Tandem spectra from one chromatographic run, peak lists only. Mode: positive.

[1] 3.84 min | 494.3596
M/Z	rel_int
494.359	100
322.347	16
340.355	9
476.344	9
476.222	5
420.328	3
102.128	3
451.311	2
103.131	2
391.280	1
477.429	1
104.072	1
431.383	1
413.091	1
295.215	1
476.452	1
459.190	1
167.993	1
485.810	1
325.227	1
477.385	1
277.215	1
309.244	1

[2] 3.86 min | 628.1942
M/Z	rel_int
371.102	100
355.070	85
628.195	77
445.120	31
223.063	25
281.050	18
429.086	17
267.000	17
341.018	17
593.157	8
297.082	8
611.169	7
207.032	6
241.075	4

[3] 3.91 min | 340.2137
M/Z	rel_int
340.217	100
128.051	17
323.300	12
323.201	7
95.083	5
305.249	3
213.123	2
69.067	2
81.072	1
102.132	1
179.180	1
160.027	1

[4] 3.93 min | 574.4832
M/Z	rel_int
574.476	100
557.461	62
279.161	54
149.024	33
205.086	16
539.452	12
539.423	11
521.429	9
279.234	9
296.181	4
277.206	4
265.215	4
317.239	3
205.097	3
503.413	3
277.220	3
373.299	2
291.229	2
157.108	2

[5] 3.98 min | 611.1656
M/Z	rel_int
355.071	100
371.098	55
371.116	44
223.061	24
221.126	17
221.085	16
529.256	15
301.135	14
593.144	12
413.262	10
341.011	9
356.072	3

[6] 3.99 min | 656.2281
M/Z	rel_int
656.223	100
639.303	19
639.336	11
620.420	7
266.167	5
583.236	5
597.416	4
596.407	4
445.141	2
621.172	2
620.349	2
378.124	2
582.245	2
597.398	2
445.130	1
591.385	1
583.281	1
371.090	1
59.065	1
177.125	1
429.093	1
378.312	1
309.053	1
266.105	1
598.406	1
597.386	1
596.268	1
547.440	1
523.970	1
231.134	1
445.109	1
377.306	1
309.035	1

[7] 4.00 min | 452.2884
M/Z	rel_int
417.371	100
435.383	75
452.289	21
263.242	7
301.254	7
435.354	6
399.349	6
333.275	5
417.328	5
59.062	4
60.080	4

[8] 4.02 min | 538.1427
M/Z	rel_int
281.052	100
223.062	91
521.119	58
207.032	44
297.081	31
299.058	13
503.113	12
431.062	8
190.999	5
326.976	4

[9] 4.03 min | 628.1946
M/Z	rel_int
371.100	100
355.070	79
628.196	78
445.119	27
223.065	22
267.000	19
429.089	16
281.051	16
341.015	13
593.164	10
297.083	7
611.173	7
207.031	5
241.075	4

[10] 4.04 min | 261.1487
M/Z	rel_int
98.975	100
160.001	64
201.062	51
159.029	27
158.997	27
140.006	13

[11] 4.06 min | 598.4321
M/Z	rel_int
405.374	100
598.435	95
563.498	22
581.508	21
545.388	18
545.494	15
581.399	12
527.486	9
429.370	5
545.471	4
471.377	3

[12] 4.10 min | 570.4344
M/Z	rel_int
570.442	100
535.459	61
177.091	57
517.460	42
553.489	40
371.224	32
489.462	29
553.470	20
489.473	17
499.432	13
553.413	11
245.219	11
133.065	8
507.487	8
231.208	7
249.211	5

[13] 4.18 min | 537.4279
M/Z	rel_int
537.430	100
59.062	13
501.434	4
282.043	3
59.084	2

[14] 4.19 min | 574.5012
M/Z	rel_int
279.158	100
557.458	56
437.433	55
149.022	47
205.088	29
557.491	22
539.464	19
465.437	18
419.418	11
539.422	8
473.380	6
419.434	5
401.429	5
209.194	4
325.309	4
521.447	4

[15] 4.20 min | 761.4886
M/Z	rel_int
761.486	100
219.174	38
701.396	10
743.565	4
203.141	4
483.326	3
744.489	3
701.374	3
179.106	2

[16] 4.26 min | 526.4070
M/Z	rel_int
526.406	100
177.090	37
477.383	18
327.177	9
491.451	7
459.390	7
473.446	5
413.273	4
509.454	4
431.403	4
509.390	3
491.427	3
133.062	3
221.130	2
509.359	1

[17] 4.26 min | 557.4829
M/Z	rel_int
437.444	100
59.063	61
413.259	40
224.063	36
301.137	28
282.056	27
539.465	19
465.425	17
167.120	15
353.328	15
419.411	8
419.429	8

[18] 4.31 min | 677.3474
M/Z	rel_int
677.351	100
617.183	38
617.391	6
59.062	5
616.170	5
579.522	4
579.542	4
619.396	4
617.438	4
617.420	3
617.454	3
659.461	2
184.074	2
413.266	2
399.290	2
615.206	1
319.193	1

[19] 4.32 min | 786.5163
M/Z	rel_int
786.518	100
768.558	19
184.072	10
768.526	4
59.062	4
332.166	3
726.408	3
768.472	3
568.335	3
350.165	2
414.283	2
768.621	1
391.287	1
203.143	1
219.169	1
728.501	1
725.514	1
550.321	1
769.565	1
395.305	1
394.308	1
689.504	1
671.497	1
645.500	1
326.267	1
449.328	1
769.504	1

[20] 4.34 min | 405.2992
M/Z	rel_int
405.293	100
149.024	44
275.159	19
57.072	10
323.235	9
261.143	8
179.141	7
127.151	7
71.090	5
293.180	4
59.060	4
261.164	2

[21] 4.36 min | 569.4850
M/Z	rel_int
569.483	100
534.459	14
59.068	10
552.405	10
88.109	8
59.058	5

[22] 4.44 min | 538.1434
M/Z	rel_int
281.051	100
223.063	98
538.143	71
521.116	60
207.030	35
299.061	20
503.103	19
297.080	19
415.029	5
225.043	4
431.068	3
431.085	3

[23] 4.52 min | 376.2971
M/Z	rel_int
376.301	100
341.305	41
359.316	33
256.967	10
267.267	9
359.266	8
341.280	5
293.132	3
193.199	3
335.126	3
88.115	2
210.158	2
107.066	2
98.977	2

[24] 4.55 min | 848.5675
M/Z	rel_int
848.576	100
830.570	55
184.072	11
789.494	5

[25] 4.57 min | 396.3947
M/Z	rel_int
396.393	100
59.063	77
379.354	20
361.342	7
118.125	5
364.332	5
295.202	3
338.339	3
379.299	3
351.341	2

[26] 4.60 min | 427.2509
M/Z	rel_int
427.249	100
179.000	16
164.984	14
247.063	9
329.139	7
261.076	5
88.113	4
165.088	4
344.978	3
410.354	3
409.359	3
397.068	3
123.110	3
331.296	3
410.389	2
410.412	2
105.035	1
180.974	1
59.061	1
323.019	1
149.021	1
383.170	1
257.001	1

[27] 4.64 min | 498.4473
M/Z	rel_int
498.449	100
449.398	68
481.387	45
463.421	42
344.943	40
372.965	39
431.384	26
481.417	17
481.444	13
481.462	13
463.451	13
403.406	12
385.012	11
88.115	11
153.157	10
463.384	8
463.402	8
109.102	8
59.062	4
445.430	4
435.406	4
421.393	4

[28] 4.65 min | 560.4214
M/Z	rel_int
560.417	100
88.112	18
287.148	16
397.313	5
383.314	5
165.090	3
525.406	3
209.121	2
543.388	2
59.063	1

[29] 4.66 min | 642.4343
M/Z	rel_int
625.320	100
625.413	43
642.426	23
505.356	19
385.291	15
569.257	15
513.199	10
119.085	8
239.238	7
487.347	6
624.316	6
568.260	6
509.188	4
513.214	4
513.185	3
491.332	3

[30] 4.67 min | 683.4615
M/Z	rel_int
623.314	100
622.317	14
567.252	14
624.439	12
511.191	11
510.190	7
500.446	7
566.253	4

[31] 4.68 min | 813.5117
M/Z	rel_int
595.346	100
377.179	91
795.566	54
219.175	35
757.454	34
184.075	33
539.286	31
757.489	9
248.165	8
753.183	6
643.318	6

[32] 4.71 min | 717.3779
M/Z	rel_int
717.376	100
97.076	26
184.071	20
659.271	5
621.310	5
439.342	1
700.536	1
643.260	1
622.306	1
429.375	1

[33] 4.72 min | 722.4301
M/Z	rel_int
722.425	100
621.310	56
102.128	25
509.186	3
565.248	3

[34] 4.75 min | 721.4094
M/Z	rel_int
721.409	100
101.109	14
184.072	4
622.315	3
100.111	2
101.072	2
662.445	2
703.574	1
538.469	1
185.079	1
622.340	1
565.224	1
621.291	1
186.075	1
59.065	1
621.336	1

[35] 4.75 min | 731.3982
M/Z	rel_int
731.392	100
111.092	62
713.487	28
184.074	5
713.530	5
414.305	4
714.580	4
507.359	3
506.368	3
463.326	3
696.556	3
414.294	3
111.055	3

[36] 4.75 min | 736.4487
M/Z	rel_int
736.439	100
116.144	17
623.309	8
621.308	6
184.075	4
719.488	3
676.441	3
622.306	3
622.330	3
116.108	2
676.414	2
115.090	1
621.285	1
509.173	1
116.028	1

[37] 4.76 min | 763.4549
M/Z	rel_int
143.154	100
763.460	44
703.318	13
143.117	11
643.293	10
621.310	4
721.327	3
703.292	3

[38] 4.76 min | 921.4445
M/Z	rel_int
643.290	100
921.443	65
301.141	13

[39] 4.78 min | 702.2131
M/Z	rel_int
702.214	100
371.102	85
355.071	77
429.089	64
445.121	63
341.018	36
667.176	24
281.052	24
223.064	21
297.083	15
266.999	15
519.140	6
207.032	5
315.093	5
685.187	5
651.145	3
463.131	3
503.107	3

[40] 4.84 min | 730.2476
M/Z	rel_int
730.249	100
667.194	3
714.122	3
334.174	2
109.078	2
589.493	1

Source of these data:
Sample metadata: method: positive mode QTOF lipidomics; run type: pooled QC
Data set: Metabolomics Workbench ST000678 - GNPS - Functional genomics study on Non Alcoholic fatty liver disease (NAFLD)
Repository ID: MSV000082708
